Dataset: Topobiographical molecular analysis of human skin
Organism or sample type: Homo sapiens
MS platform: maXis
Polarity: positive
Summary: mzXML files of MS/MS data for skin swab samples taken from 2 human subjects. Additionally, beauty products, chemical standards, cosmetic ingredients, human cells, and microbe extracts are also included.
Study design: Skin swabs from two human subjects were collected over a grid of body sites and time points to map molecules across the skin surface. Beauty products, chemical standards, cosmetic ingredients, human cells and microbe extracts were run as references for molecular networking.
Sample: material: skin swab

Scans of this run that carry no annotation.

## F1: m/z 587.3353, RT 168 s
mz,intensity
133.088,23
155.071,35
156.076,11
177.112,36
218.106,14
221.137,13
262.134,14
265.165,18
287.149,14
305.154,30
349.183,18
353.220,14
393.210,13
421.229,12
499.271,22
543.292,22
569.310,17
587.327,100

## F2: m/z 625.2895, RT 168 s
mz,intensity
109.064,6
120.084,6
167.075,6
170.051,6
197.080,7
198.085,5
221.048,5
267.096,5
292.888,5
319.113,6
325.200,7
331.117,9
371.239,5
539.335,5
565.279,7
611.490,5
623.222,6
625.282,100

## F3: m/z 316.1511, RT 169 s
mz,intensity
105.032,23
130.068,10
133.086,16
149.058,48
165.061,11
177.049,10
186.082,12
189.044,9
197.111,9
198.111,11
221.136,14
230.113,32
279.131,9
283.146,13
305.156,22
306.157,14
314.141,36
316.148,100

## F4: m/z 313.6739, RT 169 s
mz,intensity
105.032,31
123.147,17
133.082,21
134.064,15
139.070,23
149.058,40
150.063,20
151.039,18
182.071,21
189.038,17
230.113,31
251.080,16
252.128,27
277.100,29
294.168,31
295.188,21
305.157,100
311.132,15

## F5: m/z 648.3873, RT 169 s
mz,intensity
99.046,22
110.070,30
117.055,23
129.106,23
133.085,22
163.083,22
177.119,29
181.053,32
211.069,22
218.084,25
264.089,25
293.103,23
307.157,35
521.696,22
580.985,24
631.350,100
632.351,64
645.344,32

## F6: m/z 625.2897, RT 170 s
mz,intensity
107.083,8
181.050,13
203.087,12
251.122,8
295.155,8
297.123,8
300.150,8
365.138,19
399.125,8
401.779,9
413.233,9
487.065,9
564.607,8
610.182,9
619.856,8
623.040,8
623.519,9
625.283,100

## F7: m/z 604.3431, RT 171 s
mz,intensity
99.047,5
101.028,6
133.085,8
151.094,8
155.069,12
177.111,10
189.051,7
261.129,9
305.155,8
349.183,8
365.134,16
366.151,6
393.216,5
437.251,6
500.275,6
587.327,100
588.326,15
589.326,10

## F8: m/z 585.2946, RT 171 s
mz,intensity
105.036,4
133.081,5
155.070,4
159.088,5
177.109,5
183.049,4
199.097,4
200.109,4
258.130,4
261.133,4
267.155,4
293.144,6
323.144,4
455.281,4
499.280,4
537.075,4
583.301,13
585.289,100

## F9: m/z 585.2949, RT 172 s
mz,intensity
133.083,9
198.050,7
211.135,7
217.111,7
232.999,7
293.139,8
338.107,8
341.189,7
341.218,7
383.193,10
428.273,7
435.134,9
470.194,8
567.299,7
576.795,7
582.841,8
583.299,18
585.289,100

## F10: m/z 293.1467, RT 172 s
mz,intensity
111.116,37
133.086,39
142.040,37
166.091,87
177.111,53
183.086,39
189.044,45
189.102,39
196.086,74
207.073,40
210.122,39
219.078,42
232.065,42
259.080,39
271.134,40
274.165,65
277.102,58
285.158,100

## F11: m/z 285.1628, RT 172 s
mz,intensity
95.084,89
109.099,96
113.057,89
123.045,86
133.087,82
144.072,86
155.099,82
159.126,93
161.101,82
183.105,100
200.171,82
201.183,82
208.018,89
221.137,93
247.242,86
260.182,89
261.109,89
261.187,86

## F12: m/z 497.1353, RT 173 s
mz,intensity
99.093,7
127.040,8
153.055,16
181.049,100
182.051,9
187.070,7
199.063,17
237.105,7
242.118,7
257.084,8
271.106,8
322.128,7
325.091,11
343.099,26
381.129,7
487.469,8
494.487,7
494.680,10

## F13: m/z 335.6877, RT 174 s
mz,intensity
133.085,9
208.100,12
219.121,6
230.113,13
233.065,6
241.136,6
252.125,14
253.122,4
261.129,4
274.138,7
305.159,6
307.173,5
316.180,28
316.681,16
324.693,5
327.171,100
327.672,22
328.175,12

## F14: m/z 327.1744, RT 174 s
mz,intensity
133.085,29
186.089,20
208.099,33
219.122,20
230.113,30
241.137,23
252.125,31
267.268,47
274.139,46
285.278,100
286.278,20
303.138,29
303.290,19
304.287,20
316.178,64
316.680,43
317.187,20
327.170,84

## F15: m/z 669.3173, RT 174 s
mz,intensity
163.072,59
179.047,48
197.052,48
231.067,52
254.111,52
265.144,57
267.147,48
310.172,50
329.130,52
365.131,50
369.207,48
567.701,59
597.052,48
609.302,74
640.764,67
666.257,54
666.524,52
667.311,100

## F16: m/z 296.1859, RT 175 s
mz,intensity
102.068,19
124.081,29
131.067,11
133.085,89
134.090,14
146.094,16
147.084,10
155.097,45
164.107,10
177.110,100
199.122,34
200.121,10
221.136,31
239.235,19
243.150,18
257.246,29
275.256,11
294.161,10

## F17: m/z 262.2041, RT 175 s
mz,intensity
111.014,5
127.110,17
129.018,5
131.038,7
148.084,7
154.078,11
154.122,6
162.063,6
173.994,10
182.105,100
189.989,6
201.080,7
209.151,8
227.161,14
228.165,9
232.041,6
235.060,9
260.140,14

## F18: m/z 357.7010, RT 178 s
mz,intensity
133.084,12
197.109,6
208.100,7
219.121,5
230.111,9
241.129,6
252.127,11
261.128,6
274.139,8
277.094,6
296.151,11
338.192,34
338.692,14
346.705,14
347.212,16
349.183,100
349.684,22
350.186,6

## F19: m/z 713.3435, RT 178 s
mz,intensity
110.071,3
182.152,3
212.078,3
253.165,3
289.198,3
306.041,3
311.017,3
326.187,3
338.105,3
339.179,4
379.067,3
399.137,3
428.655,3
449.947,3
479.173,3
582.121,3
699.395,4
713.333,100

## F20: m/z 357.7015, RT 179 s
mz,intensity
133.085,15
163.074,10
177.113,9
208.099,8
230.112,9
252.125,8
274.138,7
286.114,7
296.155,7
305.154,8
338.191,28
338.694,20
339.196,9
346.706,10
349.183,100
349.685,33
350.188,6
357.697,7

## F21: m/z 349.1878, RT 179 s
mz,intensity
99.043,5
133.084,12
155.066,5
185.114,100
186.089,4
186.117,11
208.099,4
219.128,7
230.115,12
241.129,4
252.124,6
263.146,7
274.143,7
305.157,6
316.177,4
338.194,20
338.694,10
347.212,6

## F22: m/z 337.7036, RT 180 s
mz,intensity
133.085,11
166.089,6
177.112,7
188.103,11
210.116,7
221.137,5
232.127,15
233.068,6
241.135,5
254.141,5
276.154,4
318.194,23
318.698,10
319.201,6
327.210,5
329.187,100
329.688,29
330.189,12

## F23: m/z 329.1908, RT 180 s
mz,intensity
124.080,19
133.085,74
144.077,39
146.090,14
166.089,56
177.110,47
188.102,45
199.125,20
210.115,67
221.135,34
232.127,23
254.145,21
265.161,17
285.278,17
311.125,22
318.196,100
318.697,57
319.200,31

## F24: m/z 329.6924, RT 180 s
mz,intensity
133.085,88
134.085,14
144.077,50
149.058,20
166.091,69
167.091,17
177.112,35
188.102,100
199.120,13
210.114,63
221.136,22
232.128,79
237.092,14
254.144,42
276.153,21
285.160,15
311.125,35
318.695,25

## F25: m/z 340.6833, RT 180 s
mz,intensity
105.033,19
133.086,5
145.085,5
163.073,19
166.090,6
188.101,9
210.117,7
211.119,11
288.151,6
307.671,6
329.689,54
330.188,16
337.674,5
338.109,8
338.171,13
338.680,11
339.170,8
340.678,100

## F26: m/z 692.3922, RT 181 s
mz,intensity
115.087,21
177.113,17
200.145,18
202.128,20
210.085,18
261.190,17
272.091,21
305.158,17
339.176,19
393.196,20
408.140,18
558.342,21
613.348,18
644.353,18
675.379,100
676.384,27
688.674,21
689.775,20

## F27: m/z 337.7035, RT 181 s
mz,intensity
133.086,19
144.078,13
163.070,7
166.089,12
188.101,7
207.055,7
210.111,17
232.128,15
251.081,7
276.157,11
285.158,7
307.170,7
318.196,35
318.695,10
319.192,7
329.185,100
329.688,26
330.190,10

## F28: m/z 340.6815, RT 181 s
mz,intensity
105.035,24
110.075,20
133.084,25
145.101,19
163.073,89
166.092,21
181.049,18
188.102,38
195.100,19
210.120,22
220.050,20
228.103,20
232.120,19
264.148,18
322.197,19
329.687,44
330.192,19
340.680,100

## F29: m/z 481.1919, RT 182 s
mz,intensity
122.036,12
137.022,10
137.059,100
151.044,12
183.076,13
194.075,19
211.074,15
237.090,12
268.080,11
271.097,11
285.110,23
297.112,26
298.109,10
309.115,10
315.122,11
421.162,26
422.166,12
479.241,11

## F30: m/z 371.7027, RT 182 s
mz,intensity
133.084,53
177.110,27
196.102,20
221.116,20
230.111,61
252.126,59
261.133,21
274.137,51
287.148,19
296.152,31
305.155,22
318.165,23
349.181,25
360.206,56
360.706,100
361.209,56
369.221,31
371.698,65

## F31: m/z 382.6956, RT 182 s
mz,intensity
133.084,13
208.098,9
219.122,7
230.110,13
252.123,10
259.118,6
318.666,6
319.091,5
350.184,8
371.196,70
371.698,100
372.199,40
372.702,17
375.204,10
380.185,7
380.207,14
380.707,8
381.186,6

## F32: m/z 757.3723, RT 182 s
mz,intensity
110.067,100
116.061,56
117.064,46
197.071,44
203.069,46
207.058,52
240.111,44
263.153,44
265.108,42
415.738,42
534.470,60
600.112,46
601.203,46
603.198,46
636.554,58
642.708,48
716.571,44
754.124,48

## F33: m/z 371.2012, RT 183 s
mz,intensity
133.084,32
177.112,15
208.098,13
209.153,18
230.113,23
241.136,12
252.126,22
263.147,12
274.139,16
285.159,16
305.160,12
349.184,11
360.206,100
360.706,44
361.207,14
368.718,25
369.218,13
371.197,98

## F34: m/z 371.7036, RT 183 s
mz,intensity
99.043,21
133.086,57
177.110,23
185.115,27
191.141,35
208.102,26
209.151,28
230.115,40
252.126,35
261.133,21
274.138,51
303.146,21
349.178,21
360.202,25
360.706,100
361.208,33
369.222,29
370.179,26

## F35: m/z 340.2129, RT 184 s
mz,intensity
102.067,13
124.080,13
133.085,100
134.089,10
146.093,7
151.095,5
155.099,54
163.072,5
168.107,5
175.096,6
177.111,92
199.124,40
221.138,47
243.150,31
265.165,14
309.190,6
318.194,7
340.208,70

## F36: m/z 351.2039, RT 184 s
mz,intensity
133.085,56
144.076,19
155.099,10
166.090,25
177.110,38
188.102,27
199.124,20
210.115,26
221.136,27
232.127,21
243.151,16
254.142,13
340.208,100
340.709,66
341.212,10
348.720,10
349.218,8
351.200,85

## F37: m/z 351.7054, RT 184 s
mz,intensity
133.085,53
134.090,17
144.076,54
155.097,18
166.089,50
177.111,42
178.113,23
188.102,94
210.116,66
211.118,16
221.135,30
232.128,85
243.154,15
254.140,31
307.174,23
340.207,19
340.710,100
341.211,35

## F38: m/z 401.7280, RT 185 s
mz,intensity
133.085,6
177.111,4
252.127,4
274.138,5
303.139,4
347.164,4
349.181,4
382.217,18
382.721,13
383.219,7
390.732,18
391.234,11
391.733,4
393.210,100
393.711,26
394.213,8
399.747,4
401.722,15

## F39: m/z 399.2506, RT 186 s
mz,intensity
133.085,8
177.111,5
230.112,5
252.125,5
285.158,3
296.151,4
305.154,3
318.164,3
349.181,6
382.219,45
382.719,15
383.222,4
390.732,49
391.233,21
391.735,6
393.211,100
393.712,27
394.213,5

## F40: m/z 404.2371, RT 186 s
mz,intensity
133.085,5
177.110,4
208.100,6
230.112,6
252.126,6
274.139,7
303.138,4
318.165,4
347.167,5
349.181,5
393.210,100
393.713,53
394.213,22
394.714,5
401.194,5
401.722,20
402.222,18
402.724,4

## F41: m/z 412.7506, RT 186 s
mz,intensity
127.074,57
133.086,99
162.102,38
217.105,45
230.113,38
251.040,48
305.141,41
353.210,39
382.215,59
401.198,42
401.701,86
402.203,41
402.704,62
404.232,100
405.234,39
409.706,41
411.148,48
411.193,65

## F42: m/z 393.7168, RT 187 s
mz,intensity
133.084,78
177.109,43
208.097,39
219.120,37
230.113,55
252.126,56
263.146,29
274.139,64
296.153,32
318.167,35
340.179,25
349.181,25
382.220,98
382.719,100
383.222,81
390.729,26
391.193,38
391.231,36

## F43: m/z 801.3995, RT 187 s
mz,intensity
105.071,49
107.053,51
127.045,47
129.099,53
215.076,47
219.113,53
336.162,56
430.163,47
469.155,49
488.286,53
501.207,100
504.180,47
598.239,60
648.786,51
680.195,49
684.267,49
701.058,62
787.256,51

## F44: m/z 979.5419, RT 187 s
mz,intensity
99.042,3
123.043,3
232.093,3
256.150,4
299.974,3
351.210,3
363.044,3
371.093,3
407.162,3
420.242,4
501.210,4
561.767,4
731.594,3
959.565,4
974.555,3
975.580,6
976.568,4
979.530,100

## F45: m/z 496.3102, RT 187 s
mz,intensity
133.084,14
181.046,14
261.129,15
317.172,30
337.101,19
349.184,25
393.210,14
437.247,14
476.233,15
479.280,57
479.782,15
487.790,53
488.294,37
488.791,15
490.268,100
490.768,48
491.271,14
496.306,28

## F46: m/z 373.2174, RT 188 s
mz,intensity
133.085,64
144.076,8
166.088,20
177.111,37
188.101,19
199.124,14
210.115,26
221.138,26
232.128,21
243.150,13
254.142,13
265.164,14
362.221,100
362.723,55
363.224,18
370.735,24
371.234,19
373.212,82

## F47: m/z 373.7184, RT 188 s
mz,intensity
133.085,79
144.074,16
166.089,40
177.111,37
178.113,12
188.102,53
199.123,16
210.115,55
221.137,28
232.129,47
243.148,14
254.140,29
351.198,13
362.221,31
362.723,100
363.224,32
371.237,24
373.714,60

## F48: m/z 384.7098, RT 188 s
mz,intensity
133.085,16
144.077,6
166.091,10
177.109,10
188.104,6
210.115,7
219.118,5
232.128,8
241.135,7
373.213,46
373.714,68
374.213,29
374.715,6
381.721,5
382.223,16
382.719,8
383.203,7
384.705,100

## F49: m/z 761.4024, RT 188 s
mz,intensity
111.078,5
177.111,8
181.046,8
182.052,6
217.093,5
220.026,4
284.065,5
290.136,5
328.158,5
350.212,4
373.698,5
409.153,4
475.234,4
544.064,5
552.223,4
676.400,5
759.090,5
761.395,100

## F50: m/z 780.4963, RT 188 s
mz,intensity
137.058,25
163.075,36
203.036,24
239.148,25
251.075,24
271.100,26
283.174,29
284.149,24
288.070,32
319.109,26
353.221,29
379.175,24
397.233,24
406.178,23
616.648,25
689.749,29
763.435,100
764.424,38

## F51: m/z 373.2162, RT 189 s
mz,intensity
133.085,65
144.075,17
155.100,13
166.088,23
177.112,44
188.102,35
199.124,11
210.113,23
221.137,27
232.128,31
243.150,16
254.142,25
362.221,100
362.722,62
363.222,19
370.736,30
371.233,23
373.212,89

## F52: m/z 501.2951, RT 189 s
mz,intensity
111.042,9
129.052,6
133.084,14
137.057,7
177.109,7
243.123,9
360.200,7
382.226,8
457.262,9
479.280,6
490.271,20
490.769,6
491.277,6
498.252,6
498.781,7
499.157,6
499.757,7
501.290,100

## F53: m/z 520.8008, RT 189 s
mz,intensity
133.085,35
177.109,21
217.106,23
349.183,18
498.249,16
501.289,49
501.785,32
502.300,16
509.801,63
510.303,33
510.805,23
511.301,15
512.283,100
512.782,86
513.288,34
513.781,14
518.314,25
518.814,12

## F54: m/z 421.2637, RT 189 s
mz,intensity
133.085,11
177.110,7
217.102,3
252.126,5
274.139,6
296.152,4
331.170,4
347.168,3
393.209,7
404.232,52
404.732,19
405.236,6
412.746,87
413.245,40
413.746,9
415.224,100
415.726,49
416.225,8

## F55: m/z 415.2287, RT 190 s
mz,intensity
133.085,21
177.111,14
219.122,7
230.113,7
252.127,9
263.148,14
274.138,8
285.160,8
296.152,13
307.172,8
318.165,7
393.210,9
404.231,66
404.734,37
405.236,12
412.744,35
413.246,29
415.223,100

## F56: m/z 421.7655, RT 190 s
mz,intensity
133.085,8
177.111,5
274.139,4
296.151,5
305.155,4
349.184,5
375.196,3
391.191,3
393.208,6
404.231,26
404.734,17
405.236,4
412.745,65
413.245,24
413.749,11
415.223,100
415.724,31
416.225,11

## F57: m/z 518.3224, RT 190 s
mz,intensity
191.073,7
306.155,7
393.208,14
437.236,13
445.220,9
467.249,8
490.445,7
498.248,7
501.290,24
501.791,26
502.788,8
509.805,66
510.303,33
510.803,19
512.281,100
512.783,49
513.284,34
518.318,34

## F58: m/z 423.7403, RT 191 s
mz,intensity
133.084,15
177.108,17
221.136,12
252.124,10
296.148,15
375.203,11
393.212,13
404.230,20
404.733,27
405.232,13
412.746,41
413.247,21
415.222,100
415.724,53
416.223,19
421.252,13
421.757,15
422.188,12

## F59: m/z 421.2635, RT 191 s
mz,intensity
133.085,21
274.142,13
285.164,10
288.143,12
305.156,25
349.188,10
391.204,13
393.208,11
404.234,37
404.736,17
412.744,100
413.248,50
413.752,13
415.223,96
415.723,46
416.231,13
419.213,15
421.257,14

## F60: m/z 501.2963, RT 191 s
mz,intensity
89.058,6
133.085,14
177.112,7
240.152,8
287.144,9
327.198,6
331.175,7
337.098,10
371.229,7
375.197,7
376.197,8
457.255,7
477.295,7
478.208,7
494.805,6
495.938,6
498.778,6
499.192,100

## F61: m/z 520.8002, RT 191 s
mz,intensity
111.044,20
133.083,36
177.107,21
239.142,21
349.184,19
404.232,22
426.747,20
501.291,28
501.790,29
502.296,19
509.803,69
510.311,33
512.279,100
512.784,31
513.291,26
518.317,26
518.813,18
520.794,46

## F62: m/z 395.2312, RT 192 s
mz,intensity
133.085,82
144.076,14
166.089,27
177.111,37
188.101,44
199.123,16
210.116,22
221.137,32
232.128,27
243.151,25
254.143,18
265.167,14
276.153,14
384.234,100
384.734,69
385.236,18
392.749,42
393.249,34

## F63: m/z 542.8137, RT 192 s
mz,intensity
133.084,16
155.070,9
243.122,7
261.130,6
287.148,7
349.186,9
501.782,7
523.302,36
523.803,16
531.813,40
532.320,28
532.814,13
534.293,83
534.796,35
535.295,18
540.330,30
540.838,18
542.807,100

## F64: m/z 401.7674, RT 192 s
mz,intensity
133.086,16
177.111,11
210.117,5
221.138,10
232.129,12
243.155,10
265.160,8
382.215,7
384.233,41
384.736,21
385.240,10
392.747,62
393.211,10
393.249,29
393.749,14
395.225,100
395.725,33
396.231,13

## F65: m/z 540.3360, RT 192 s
mz,intensity
131.070,6
133.086,13
217.104,11
261.128,16
305.156,16
327.146,7
393.208,15
437.236,10
507.991,8
523.310,19
523.809,21
531.817,75
532.320,40
532.820,26
534.296,100
534.798,53
535.296,19
540.329,46

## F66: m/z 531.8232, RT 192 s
mz,intensity
117.094,6
133.084,27
139.041,6
155.072,8
195.122,9
240.155,7
256.170,7
261.132,8
305.158,6
331.172,8
349.180,11
371.217,9
393.205,6
518.264,6
523.304,72
523.803,52
524.307,16
531.817,100

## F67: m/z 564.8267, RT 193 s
mz,intensity
133.085,51
287.140,33
331.176,36
337.104,31
349.180,31
382.248,29
393.203,31
437.243,34
445.724,35
542.808,29
553.830,60
554.330,95
554.820,34
556.310,100
556.812,85
562.347,57
562.844,74
563.287,31

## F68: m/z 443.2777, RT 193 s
mz,intensity
133.084,9
177.110,5
241.135,4
252.125,4
263.146,3
296.153,4
318.166,4
393.211,6
426.245,27
426.747,12
434.758,64
435.260,39
435.760,9
436.261,3
437.237,100
437.738,31
438.238,7
443.272,27

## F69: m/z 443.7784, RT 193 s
mz,intensity
99.043,5
133.085,9
177.112,9
296.150,5
305.154,5
315.688,4
349.181,4
393.206,7
426.244,26
426.747,13
427.250,5
434.758,80
435.260,39
435.762,12
437.236,100
437.739,33
438.238,12
443.772,16

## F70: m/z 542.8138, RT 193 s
mz,intensity
133.085,11
185.083,7
349.181,13
393.208,8
437.239,12
481.260,8
523.300,11
523.801,11
524.310,9
531.816,52
532.315,29
532.823,20
534.295,100
534.797,37
535.299,17
540.333,19
540.837,22
542.809,92

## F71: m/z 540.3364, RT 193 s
mz,intensity
95.087,9
133.085,24
151.041,8
155.070,9
181.051,12
261.130,10
287.143,8
349.180,9
393.207,18
437.233,19
523.308,16
523.809,10
531.813,95
532.318,52
534.293,100
534.798,45
535.297,12
540.331,42

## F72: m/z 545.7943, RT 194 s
mz,intensity
111.043,23
133.086,42
177.110,24
181.047,99
182.049,24
217.105,26
337.105,70
343.100,74
344.103,26
527.174,43
534.290,73
534.794,74
535.293,43
535.801,32
542.272,27
542.803,70
543.307,100
543.810,34

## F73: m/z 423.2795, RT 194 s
mz,intensity
133.085,19
177.110,11
210.115,4
221.138,5
232.128,6
254.143,6
285.162,4
406.248,24
406.749,14
412.743,4
414.761,73
415.223,10
415.263,32
415.763,8
417.239,100
417.741,26
418.242,7
423.274,24

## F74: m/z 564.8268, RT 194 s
mz,intensity
133.086,23
261.128,11
305.154,16
393.212,9
437.235,11
545.313,28
545.818,17
553.831,48
554.330,26
554.833,17
555.330,10
556.309,90
556.809,36
557.312,13
557.812,13
562.344,38
562.845,36
564.818,100
